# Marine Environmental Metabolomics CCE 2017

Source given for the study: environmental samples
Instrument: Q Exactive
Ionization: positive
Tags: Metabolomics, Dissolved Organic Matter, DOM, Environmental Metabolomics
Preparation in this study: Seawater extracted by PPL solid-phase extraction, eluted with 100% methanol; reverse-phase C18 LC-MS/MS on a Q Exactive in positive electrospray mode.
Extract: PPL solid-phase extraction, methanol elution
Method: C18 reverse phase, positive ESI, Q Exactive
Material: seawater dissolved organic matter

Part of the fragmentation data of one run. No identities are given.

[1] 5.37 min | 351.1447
199.112 <27>,
227.107 <30>,
231.101 <28>,
245.116 <35>,
259.133 <32>,
287.128 <45>,
305.139 <42>,
315.122 <33>,
333.135 <43>,
351.145 <100>

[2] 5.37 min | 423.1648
257.117 <24>,
285.112 <23>,
299.128 <30>,
327.123 <25>,
341.138 <25>,
345.135 <27>,
359.150 <35>,
373.133 <23>,
405.155 <31>,
423.165 <100>

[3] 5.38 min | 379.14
227.107 <21>,
241.122 <24>,
287.129 <22>,
301.144 <21>,
315.123 <25>,
315.159 <33>,
343.155 <25>,
361.128 <26>,
361.167 <40>,
379.138 <100>

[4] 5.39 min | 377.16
211.112 <16>,
271.133 <18>,
285.149 <21>,
313.143 <26>,
317.142 <17>,
331.154 <23>,
341.139 <19>,
345.142 <19>,
359.150 <39>,
377.162 <100>

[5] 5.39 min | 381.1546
215.107 <36>,
229.122 <34>,
257.117 <40>,
271.133 <34>,
285.112 <34>,
299.128 <35>,
303.123 <46>,
317.139 <50>,
363.145 <64>,
381.155 <100>

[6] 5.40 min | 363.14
229.122 <17>,
257.117 <20>,
271.133 <20>,
285.112 <21>,
299.128 <23>,
299.165 <19>,
317.139 <25>,
345.134 <27>,
345.174 <26>,
363.144 <100>

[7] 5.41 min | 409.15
257.117 <26>,
285.112 <25>,
299.128 <27>,
327.156 <22>,
331.118 <26>,
345.135 <32>,
363.144 <22>,
391.132 <25>,
391.184 <25>,
409.149 <100>

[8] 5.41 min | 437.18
299.128 <78>,
313.108 <68>,
327.123 <80>,
331.155 <69>,
341.140 <81>,
359.150 <94>,
373.171 <72>,
401.160 <85>,
405.164 <75>,
419.177 <100>

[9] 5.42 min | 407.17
226.108 <20>,
255.137 <20>,
283.133 <22>,
329.140 <22>,
343.155 <29>,
361.167 <22>,
371.150 <22>,
375.143 <36>,
389.161 <37>,
407.172 <100>

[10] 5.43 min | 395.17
215.108 <39>,
271.133 <54>,
285.149 <44>,
299.128 <52>,
313.143 <46>,
317.140 <49>,
331.154 <59>,
359.150 <50>,
377.163 <62>,
395.172 <100>

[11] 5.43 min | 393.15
185.072 <17>,
241.122 <20>,
287.128 <17>,
301.144 <18>,
315.123 <21>,
329.139 <27>,
333.135 <17>,
347.150 <19>,
375.143 <31>,
393.155 <100>

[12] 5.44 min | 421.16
178.050 <7>,
251.082 <12>,
269.092 <13>,
311.101 <14>,
325.118 <42>,
327.133 <8>,
343.129 <100>,
371.120 <7>,
385.137 <23>,
403.148 <43>

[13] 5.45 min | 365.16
241.122 <36>,
255.138 <35>,
283.133 <33>,
287.128 <36>,
301.143 <54>,
319.155 <48>,
329.138 <37>,
333.142 <34>,
347.150 <58>,
365.162 <100>

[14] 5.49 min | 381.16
215.107 <33>,
257.118 <44>,
271.133 <33>,
285.112 <36>,
303.123 <43>,
317.139 <51>,
335.149 <36>,
345.134 <38>,
363.147 <56>,
381.155 <100>

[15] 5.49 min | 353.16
173.096 <59>,
215.107 <62>,
229.122 <67>,
243.138 <64>,
257.118 <61>,
275.128 <77>,
289.144 <100>,
317.139 <77>,
335.149 <95>,
353.160 <98>

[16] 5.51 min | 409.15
215.107 <23>,
285.112 <26>,
299.128 <24>,
331.118 <24>,
345.134 <25>,
345.171 <24>,
373.167 <24>,
391.132 <28>,
391.184 <25>,
409.149 <100>

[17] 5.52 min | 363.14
229.122 <61>,
257.116 <68>,
285.112 <67>,
299.127 <69>,
299.163 <75>,
303.127 <81>,
317.138 <85>,
331.125 <100>,
345.133 <83>,
345.171 <86>

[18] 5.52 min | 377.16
109.065 <25>,
141.091 <32>,
271.133 <26>,
285.149 <23>,
299.128 <26>,
313.143 <34>,
331.155 <28>,
345.142 <24>,
359.150 <43>,
377.162 <100>

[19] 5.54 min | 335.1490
215.107 <32>,
229.122 <48>,
243.138 <44>,
257.117 <27>,
271.133 <43>,
289.144 <43>,
299.128 <30>,
303.132 <33>,
317.139 <55>,
335.150 <100>

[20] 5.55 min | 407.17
255.138 <22>,
269.117 <24>,
301.144 <23>,
325.144 <21>,
329.139 <21>,
343.155 <31>,
361.166 <25>,
371.147 <22>,
389.161 <42>,
407.172 <100>

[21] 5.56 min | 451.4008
86.097 <1>,
111.081 <11>,
168.138 <100>,
253.227 <28>,
451.401 <7>

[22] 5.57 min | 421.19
283.133 <40>,
339.160 <37>,
343.119 <43>,
357.136 <35>,
357.172 <36>,
375.143 <41>,
385.167 <35>,
389.123 <38>,
403.184 <58>,
421.190 <100>

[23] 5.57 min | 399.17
203.107 <80>,
212.092 <71>,
215.107 <85>,
229.122 <75>,
257.118 <73>,
275.128 <70>,
289.107 <76>,
303.123 <100>,
321.133 <74>,
367.276 <77>

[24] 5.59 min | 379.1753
227.107 <40>,
255.138 <39>,
301.144 <39>,
315.123 <40>,
315.160 <59>,
333.134 <41>,
343.155 <45>,
361.129 <42>,
361.168 <65>,
379.179 <100>

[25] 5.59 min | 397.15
96.081 <52>,
231.102 <40>,
259.096 <42>,
273.112 <50>,
287.128 <38>,
301.107 <40>,
319.118 <49>,
333.134 <39>,
379.134 <45>,
397.148 <100>

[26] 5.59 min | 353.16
187.112 <54>,
215.107 <62>,
229.122 <74>,
257.117 <65>,
275.128 <70>,
289.144 <78>,
307.154 <60>,
317.139 <74>,
335.150 <100>,
353.160 <85>

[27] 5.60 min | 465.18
111.081 <19>,
168.138 <18>,
253.123 <16>,
341.138 <16>,
369.132 <19>,
401.158 <21>,
433.154 <19>,
447.161 <27>,
447.345 <17>,
465.175 <100>

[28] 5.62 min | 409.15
271.133 <19>,
327.160 <20>,
331.118 <22>,
331.155 <18>,
345.172 <19>,
363.145 <21>,
373.167 <23>,
391.133 <24>,
391.183 <21>,
409.149 <100>

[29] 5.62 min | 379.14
227.106 <21>,
241.123 <21>,
255.138 <24>,
287.129 <23>,
301.143 <25>,
315.123 <23>,
315.160 <32>,
343.155 <22>,
361.167 <38>,
379.138 <100>

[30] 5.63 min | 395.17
257.117 <42>,
271.133 <51>,
299.128 <51>,
313.143 <45>,
317.139 <60>,
331.154 <64>,
349.166 <39>,
359.150 <55>,
377.161 <73>,
395.172 <100>

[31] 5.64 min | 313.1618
119.086 <8>,
175.075 <10>,
189.091 <10>,
193.086 <10>,
207.101 <8>,
217.086 <7>,
221.081 <8>,
235.096 <13>,
267.122 <7>,
313.161 <100>

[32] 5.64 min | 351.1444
157.102 <29>,
199.112 <28>,
227.108 <33>,
245.117 <45>,
259.134 <31>,
273.113 <36>,
287.128 <43>,
305.138 <45>,
333.134 <60>,
351.144 <100>

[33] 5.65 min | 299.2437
152.144 <60>,
161.097 <57>,
170.154 <54>,
193.087 <46>,
212.176 <82>,
221.116 <60>,
235.133 <64>,
240.196 <63>,
267.207 <100>,
281.137 <49>

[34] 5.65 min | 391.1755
241.123 <64>,
269.118 <67>,
287.128 <68>,
301.144 <60>,
315.123 <80>,
329.139 <92>,
329.176 <51>,
347.150 <72>,
375.141 <100>,
375.188 <51>

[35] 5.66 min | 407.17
241.122 <25>,
283.134 <31>,
301.145 <23>,
325.145 <23>,
329.140 <30>,
343.156 <41>,
361.167 <26>,
375.149 <23>,
389.162 <45>,
407.172 <100>

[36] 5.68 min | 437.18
239.107 <68>,
299.128 <71>,
313.143 <93>,
327.124 <69>,
341.139 <73>,
359.151 <72>,
373.168 <78>,
401.159 <96>,
405.165 <70>,
419.176 <100>

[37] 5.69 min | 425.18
213.092 <71>,
215.107 <76>,
241.122 <73>,
269.117 <73>,
283.133 <78>,
301.143 <100>,
329.139 <85>,
347.150 <76>,
361.166 <81>,
407.177 <94>

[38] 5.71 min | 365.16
199.112 <30>,
241.123 <41>,
259.133 <32>,
273.149 <29>,
287.128 <41>,
301.143 <45>,
319.154 <43>,
329.138 <31>,
347.150 <56>,
365.160 <100>

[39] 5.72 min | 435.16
269.118 <70>,
283.134 <86>,
311.129 <71>,
339.125 <68>,
357.136 <69>,
371.148 <84>,
375.144 <66>,
389.158 <74>,
403.138 <92>,
417.150 <100>

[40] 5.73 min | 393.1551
229.122 <61>,
243.102 <57>,
257.117 <69>,
271.133 <79>,
299.128 <65>,
317.139 <74>,
331.154 <100>,
359.150 <89>,
363.151 <61>,
377.162 <100>

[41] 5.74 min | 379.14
273.112 <22>,
287.128 <19>,
301.107 <20>,
301.143 <24>,
315.159 <34>,
333.171 <19>,
343.155 <25>,
361.128 <20>,
361.166 <33>,
379.137 <100>

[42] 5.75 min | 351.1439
199.112 <27>,
245.117 <27>,
259.133 <32>,
273.113 <32>,
287.128 <39>,
287.164 <27>,
305.138 <33>,
333.133 <42>,
333.171 <31>,
351.144 <100>

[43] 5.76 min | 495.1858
107.086 <20>,
109.065 <19>,
283.133 <20>,
297.113 <20>,
325.143 <20>,
399.143 <19>,
447.347 <32>,
463.164 <33>,
477.191 <21>,
495.186 <100>

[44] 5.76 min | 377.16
253.123 <18>,
257.117 <22>,
271.133 <19>,
299.128 <17>,
313.143 <29>,
317.141 <18>,
331.154 <24>,
341.138 <18>,
359.150 <30>,
377.161 <100>

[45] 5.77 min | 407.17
283.133 <21>,
301.144 <22>,
311.128 <21>,
329.139 <26>,
343.154 <31>,
361.168 <21>,
371.148 <24>,
375.151 <24>,
389.160 <33>,
407.171 <100>

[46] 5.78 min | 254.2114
86.060 <2>,
98.060 <4>,
101.060 <100>,
116.071 <4>,
118.086 <90>,
130.086 <10>,
184.133 <14>,
186.149 <60>,
194.081 <3>,
254.212 <96>

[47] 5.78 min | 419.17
253.123 <13>,
267.138 <13>,
295.132 <13>,
313.143 <12>,
341.140 <13>,
355.160 <12>,
373.166 <11>,
383.146 <11>,
401.158 <27>,
419.172 <100>

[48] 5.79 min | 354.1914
80.050 <21>,
88.039 <27>,
95.086 <21>,
138.091 <30>,
202.123 <41>,
230.118 <14>,
234.149 <24>,
262.144 <41>,
294.169 <75>,
354.192 <100>

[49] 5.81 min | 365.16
171.117 <29>,
227.107 <28>,
241.122 <37>,
259.133 <33>,
287.128 <36>,
301.143 <48>,
319.154 <34>,
329.138 <33>,
347.150 <59>,
365.160 <100>

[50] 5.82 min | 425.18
241.123 <75>,
283.133 <80>,
287.128 <78>,
301.143 <82>,
315.123 <88>,
329.138 <100>,
347.150 <94>,
361.167 <78>,
389.160 <82>,
407.178 <80>

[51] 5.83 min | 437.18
211.112 <62>,
267.139 <62>,
281.118 <64>,
299.128 <75>,
313.143 <73>,
341.139 <89>,
359.151 <76>,
373.169 <77>,
405.166 <62>,
419.172 <100>

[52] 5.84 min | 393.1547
241.122 <16>,
255.102 <17>,
269.117 <19>,
287.128 <20>,
315.123 <24>,
329.139 <29>,
347.150 <18>,
361.132 <18>,
375.141 <27>,
393.154 <100>

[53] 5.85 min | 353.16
187.112 <41>,
215.107 <41>,
229.122 <55>,
247.133 <39>,
257.117 <41>,
275.128 <59>,
289.144 <63>,
317.138 <46>,
335.149 <69>,
353.159 <100>

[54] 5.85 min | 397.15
173.096 <29>,
231.102 <30>,
259.096 <33>,
273.112 <32>,
287.128 <29>,
291.123 <30>,
319.118 <38>,
361.166 <31>,
379.180 <34>,
397.146 <100>

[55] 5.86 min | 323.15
171.117 <36>,
199.112 <36>,
203.107 <39>,
217.123 <49>,
231.138 <44>,
245.117 <44>,
259.133 <51>,
277.144 <50>,
305.138 <65>,
323.149 <100>

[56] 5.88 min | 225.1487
85.029 <100>,
107.086 <7>,
121.101 <7>,
123.117 <63>,
125.096 <6>,
139.112 <5>,
151.076 <10>,
167.107 <6>,
207.138 <93>,
225.149 <24>

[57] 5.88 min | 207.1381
81.070 <3>,
85.029 <100>,
119.086 <3>,
123.117 <43>,
147.081 <3>,
151.076 <5>,
161.096 <3>,
175.039 <10>,
193.050 <6>,
207.138 <38>

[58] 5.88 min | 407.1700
241.122 <22>,
255.138 <20>,
269.117 <19>,
283.133 <25>,
297.148 <18>,
329.139 <26>,
343.155 <28>,
375.149 <20>,
389.160 <33>,
407.170 <100>

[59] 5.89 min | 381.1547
215.107 <20>,
229.122 <17>,
243.102 <18>,
257.117 <17>,
285.112 <15>,
303.122 <20>,
317.138 <21>,
349.129 <16>,
363.144 <25>,
381.153 <100>

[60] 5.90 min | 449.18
107.086 <48>,
151.076 <46>,
283.133 <53>,
311.128 <44>,
325.144 <81>,
353.138 <51>,
385.165 <64>,
417.162 <49>,
431.168 <100>,
447.346 <46>

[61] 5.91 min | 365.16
199.112 <29>,
227.106 <27>,
241.122 <30>,
273.149 <29>,
287.128 <39>,
301.144 <41>,
319.155 <33>,
329.138 <30>,
347.150 <48>,
365.160 <100>

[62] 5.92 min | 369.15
203.107 <60>,
231.102 <85>,
245.118 <84>,
273.112 <85>,
291.123 <100>,
305.138 <87>,
309.140 <61>,
319.118 <66>,
351.144 <83>,
369.150 <74>

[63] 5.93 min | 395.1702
229.122 <43>,
257.117 <38>,
271.133 <43>,
299.128 <49>,
317.139 <54>,
331.154 <60>,
359.149 <43>,
363.151 <43>,
377.161 <67>,
395.172 <100>

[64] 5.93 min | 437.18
253.122 <57>,
299.128 <57>,
313.143 <67>,
341.139 <70>,
355.154 <54>,
359.150 <74>,
373.169 <56>,
387.149 <61>,
401.156 <57>,
419.170 <100>

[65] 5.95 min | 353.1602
187.112 <51>,
215.107 <64>,
229.123 <64>,
247.133 <55>,
275.128 <77>,
289.144 <72>,
307.154 <53>,
317.139 <57>,
335.149 <89>,
353.160 <100>

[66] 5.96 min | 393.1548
227.107 <15>,
241.123 <15>,
269.117 <19>,
287.128 <16>,
315.123 <20>,
329.139 <20>,
347.150 <18>,
361.131 <16>,
375.144 <25>,
393.154 <100>

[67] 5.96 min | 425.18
215.107 <76>,
227.107 <70>,
269.117 <78>,
287.128 <89>,
301.143 <85>,
315.123 <88>,
329.139 <100>,
347.150 <89>,
361.170 <82>,
407.174 <88>

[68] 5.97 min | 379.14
241.123 <17>,
255.138 <20>,
269.154 <17>,
297.148 <18>,
301.144 <25>,
315.159 <30>,
333.170 <20>,
343.155 <23>,
361.166 <28>,
379.137 <100>

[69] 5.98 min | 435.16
81.070 <11>,
95.049 <16>,
109.065 <11>,
269.118 <12>,
283.134 <13>,
311.128 <10>,
357.136 <12>,
403.138 <12>,
417.147 <11>,
435.166 <100>

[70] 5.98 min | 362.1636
102.055 <22>,
117.070 <26>,
121.065 <41>,
135.081 <49>,
153.037 <32>,
163.076 <100>,
185.063 <33>,
195.102 <57>,
227.074 <35>,
362.160 <31>

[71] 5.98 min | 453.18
255.102 <25>,
269.118 <28>,
297.111 <25>,
315.123 <27>,
329.139 <31>,
357.135 <30>,
375.144 <25>,
421.152 <25>,
447.348 <25>,
453.181 <100>

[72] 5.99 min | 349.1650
157.101 <29>,
200.037 <41>,
229.122 <30>,
243.138 <35>,
257.059 <40>,
271.133 <35>,
285.148 <48>,
303.159 <43>,
331.155 <68>,
349.166 <100>

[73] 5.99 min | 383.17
217.087 <75>,
231.102 <75>,
245.118 <94>,
259.133 <97>,
287.128 <88>,
301.143 <74>,
305.139 <100>,
319.155 <82>,
347.150 <73>,
365.161 <90>

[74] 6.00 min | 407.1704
255.138 <18>,
283.133 <27>,
301.144 <18>,
311.128 <19>,
329.139 <25>,
343.155 <24>,
361.166 <21>,
375.150 <21>,
389.161 <36>,
407.172 <100>

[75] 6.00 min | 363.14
257.117 <19>,
285.113 <19>,
285.149 <18>,
299.164 <31>,
317.138 <25>,
317.176 <18>,
327.159 <24>,
345.133 <24>,
345.171 <38>,
363.143 <100>

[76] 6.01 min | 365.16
199.112 <32>,
227.107 <30>,
241.122 <47>,
259.133 <34>,
287.128 <41>,
301.143 <49>,
305.140 <28>,
319.155 <42>,
347.150 <56>,
365.160 <100>

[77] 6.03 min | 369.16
189.091 <61>,
203.107 <74>,
217.123 <70>,
231.102 <91>,
245.117 <96>,
259.133 <62>,
273.112 <80>,
291.123 <100>,
305.138 <70>,
351.143 <64>

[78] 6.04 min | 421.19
241.122 <37>,
255.101 <37>,
269.117 <38>,
297.148 <50>,
311.134 <40>,
357.171 <39>,
371.155 <46>,
389.120 <41>,
403.180 <70>,
421.191 <100>

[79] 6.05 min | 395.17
257.117 <46>,
271.133 <45>,
289.143 <38>,
299.128 <45>,
317.139 <52>,
331.154 <60>,
345.133 <40>,
359.150 <43>,
377.159 <58>,
395.171 <100>

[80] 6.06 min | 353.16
173.096 <46>,
215.107 <53>,
229.122 <63>,
257.117 <55>,
275.128 <73>,
289.144 <71>,
307.154 <49>,
317.139 <51>,
335.149 <68>,
353.160 <100>

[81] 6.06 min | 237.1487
109.065 <5>,
121.065 <6>,
135.081 <6>,
137.060 <6>,
159.117 <29>,
163.076 <10>,
177.128 <9>,
181.086 <17>,
219.138 <9>,
237.149 <100>

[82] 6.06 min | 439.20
255.102 <82>,
269.117 <73>,
301.107 <94>,
315.123 <68>,
315.154 <71>,
333.134 <73>,
343.154 <73>,
361.128 <79>,
389.117 <68>,
439.205 <100>

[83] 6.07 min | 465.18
168.138 <14>,
182.154 <18>,
253.123 <11>,
281.117 <12>,
341.139 <12>,
387.142 <11>,
433.150 <14>,
447.159 <11>,
447.346 <10>,
465.179 <100>

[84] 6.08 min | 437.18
215.107 <72>,
295.132 <73>,
299.128 <76>,
313.143 <100>,
327.158 <75>,
341.139 <84>,
359.150 <77>,
373.167 <80>,
405.161 <67>,
419.171 <94>

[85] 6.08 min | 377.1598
225.128 <14>,
271.133 <23>,
299.128 <20>,
313.143 <25>,
317.140 <18>,
331.155 <26>,
341.139 <15>,
359.150 <27>,
359.187 <17>,
377.160 <100>

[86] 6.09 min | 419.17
86.097 <25>,
119.086 <13>,
295.132 <12>,
313.143 <13>,
341.140 <13>,
355.157 <12>,
373.166 <17>,
401.156 <20>,
401.198 <12>,
419.170 <100>

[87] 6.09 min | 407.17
241.123 <21>,
269.118 <21>,
283.133 <29>,
297.148 <19>,
301.144 <24>,
315.127 <21>,
329.139 <31>,
343.155 <32>,
389.160 <33>,
407.170 <100>

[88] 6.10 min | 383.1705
199.112 <62>,
203.106 <65>,
231.102 <64>,
245.117 <71>,
259.133 <79>,
287.128 <100>,
305.138 <89>,
319.154 <75>,
333.134 <76>,
365.160 <72>

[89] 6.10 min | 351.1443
199.112 <27>,
231.101 <26>,
245.117 <27>,
259.132 <25>,
287.164 <29>,
305.138 <28>,
315.159 <25>,
333.134 <28>,
333.170 <26>,
351.144 <100>

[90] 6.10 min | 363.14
171.117 <21>,
229.122 <18>,
257.154 <21>,
285.148 <23>,
299.164 <22>,
303.159 <32>,
317.175 <19>,
345.134 <27>,
345.171 <28>,
363.143 <100>

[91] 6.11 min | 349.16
215.106 <50>,
225.128 <49>,
229.122 <56>,
243.138 <65>,
257.154 <61>,
271.133 <58>,
285.149 <89>,
303.159 <79>,
313.144 <50>,
331.155 <100>

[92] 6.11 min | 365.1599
241.122 <34>,
245.117 <27>,
259.133 <32>,
287.128 <33>,
301.144 <43>,
305.138 <27>,
319.155 <37>,
329.138 <30>,
347.149 <50>,
365.160 <100>

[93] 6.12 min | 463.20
147.081 <31>,
325.144 <34>,
339.160 <36>,
385.169 <40>,
399.182 <31>,
427.176 <32>,
431.123 <42>,
445.191 <62>,
447.349 <49>,
463.206 <100>

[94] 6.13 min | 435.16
131.118 <9>,
241.123 <9>,
269.119 <10>,
311.129 <11>,
329.140 <10>,
357.131 <13>,
403.138 <11>,
417.148 <16>,
417.204 <10>,
435.166 <100>

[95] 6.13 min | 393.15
241.123 <17>,
287.128 <18>,
301.144 <16>,
315.122 <22>,
329.139 <20>,
329.176 <17>,
347.150 <17>,
375.144 <25>,
375.182 <18>,
393.154 <100>

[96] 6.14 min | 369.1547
217.123 <59>,
231.102 <82>,
245.117 <68>,
259.096 <57>,
273.112 <63>,
277.108 <58>,
291.122 <100>,
305.138 <71>,
351.142 <57>,
369.150 <92>

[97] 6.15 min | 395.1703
229.122 <25>,
257.117 <28>,
271.133 <29>,
297.184 <27>,
299.128 <28>,
317.139 <34>,
331.154 <28>,
359.150 <24>,
377.159 <36>,
395.170 <100>

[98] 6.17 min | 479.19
114.092 <18>,
163.075 <19>,
295.132 <20>,
323.128 <19>,
355.156 <18>,
429.156 <18>,
443.166 <21>,
447.347 <19>,
461.181 <32>,
479.194 <100>

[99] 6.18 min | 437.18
225.128 <53>,
253.123 <62>,
281.117 <52>,
285.112 <54>,
313.143 <78>,
341.139 <60>,
359.150 <75>,
387.144 <66>,
405.161 <81>,
419.171 <100>

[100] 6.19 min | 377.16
211.112 <15>,
225.128 <16>,
253.123 <16>,
271.133 <19>,
285.149 <19>,
299.128 <23>,
313.143 <24>,
331.155 <22>,
359.149 <26>,
377.159 <100>

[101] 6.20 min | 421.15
269.117 <13>,
297.149 <12>,
311.128 <12>,
311.164 <11>,
343.155 <15>,
357.172 <14>,
375.182 <12>,
389.171 <14>,
403.178 <22>,
421.148 <100>

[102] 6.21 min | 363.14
171.117 <17>,
215.107 <18>,
271.169 <22>,
285.112 <17>,
299.164 <33>,
317.175 <19>,
327.159 <17>,
345.134 <18>,
345.171 <29>,
363.143 <100>

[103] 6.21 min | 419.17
75.045 <10>,
267.139 <11>,
313.144 <11>,
327.160 <9>,
341.140 <11>,
355.155 <13>,
373.163 <13>,
387.148 <12>,
401.158 <19>,
419.170 <100>

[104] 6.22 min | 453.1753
199.112 <20>,
269.117 <21>,
287.126 <21>,
297.149 <20>,
315.122 <24>,
357.134 <26>,
375.143 <34>,
421.150 <24>,
447.346 <22>,
453.179 <100>

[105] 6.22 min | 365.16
84.081 <59>,
98.097 <41>,
227.107 <30>,
255.138 <29>,
259.133 <31>,
287.128 <39>,
301.143 <44>,
319.154 <37>,
347.150 <47>,
365.160 <100>

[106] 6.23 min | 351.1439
231.101 <28>,
245.117 <32>,
273.112 <35>,
287.129 <29>,
287.164 <34>,
305.138 <30>,
315.159 <29>,
333.133 <30>,
333.170 <43>,
351.143 <100>

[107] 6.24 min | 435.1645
119.086 <10>,
283.134 <11>,
311.128 <13>,
311.165 <10>,
325.145 <10>,
399.183 <10>,
403.140 <15>,
417.155 <10>,
417.202 <12>,
435.165 <100>

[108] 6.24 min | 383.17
199.112 <66>,
227.107 <61>,
245.117 <76>,
259.133 <72>,
287.128 <100>,
291.123 <62>,
305.138 <96>,
319.154 <84>,
333.134 <65>,
365.161 <73>

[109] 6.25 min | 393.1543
227.107 <16>,
269.118 <19>,
287.128 <18>,
315.122 <22>,
315.159 <16>,
329.175 <16>,
347.150 <15>,
361.127 <17>,
375.139 <19>,
393.153 <100>

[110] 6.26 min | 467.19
107.086 <33>,
189.091 <41>,
283.133 <35>,
297.148 <34>,
311.128 <42>,
329.139 <35>,
371.149 <38>,
389.163 <38>,
447.347 <38>,
467.195 <100>

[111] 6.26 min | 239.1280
85.029 <81>,
95.086 <43>,
107.086 <49>,
125.096 <100>,
137.096 <89>,
161.096 <47>,
163.076 <38>,
179.107 <65>,
221.118 <65>,
239.127 <58>

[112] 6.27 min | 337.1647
171.117 <47>,
203.107 <44>,
231.138 <49>,
259.133 <50>,
273.149 <64>,
277.154 <48>,
291.159 <52>,
301.143 <48>,
319.155 <76>,
337.165 <100>

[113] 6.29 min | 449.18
119.086 <68>,
159.081 <69>,
265.122 <68>,
269.118 <65>,
283.133 <74>,
297.148 <64>,
371.150 <100>,
385.161 <81>,
417.159 <88>,
431.166 <84>

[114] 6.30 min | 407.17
255.138 <18>,
283.133 <20>,
297.148 <20>,
301.143 <18>,
311.127 <18>,
329.138 <27>,
343.155 <21>,
361.165 <17>,
389.158 <27>,
407.170 <100>

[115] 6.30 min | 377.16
211.113 <17>,
271.133 <19>,
285.149 <16>,
299.128 <19>,
299.164 <16>,
313.143 <18>,
317.139 <17>,
331.154 <21>,
359.149 <26>,
377.159 <100>

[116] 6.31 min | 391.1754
149.024 <100>,
253.122 <13>,
267.139 <13>,
285.148 <14>,
313.143 <19>,
327.159 <15>,
331.156 <13>,
345.171 <15>,
373.166 <23>,
391.176 <63>

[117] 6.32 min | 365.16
171.117 <33>,
199.112 <33>,
241.122 <34>,
259.133 <35>,
287.128 <48>,
301.143 <52>,
319.155 <34>,
347.150 <47>,
347.186 <35>,
365.159 <100>

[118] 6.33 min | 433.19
295.133 <14>,
309.149 <13>,
327.160 <14>,
355.155 <14>,
369.170 <14>,
373.167 <13>,
387.184 <15>,
401.169 <17>,
415.179 <19>,
433.189 <100>
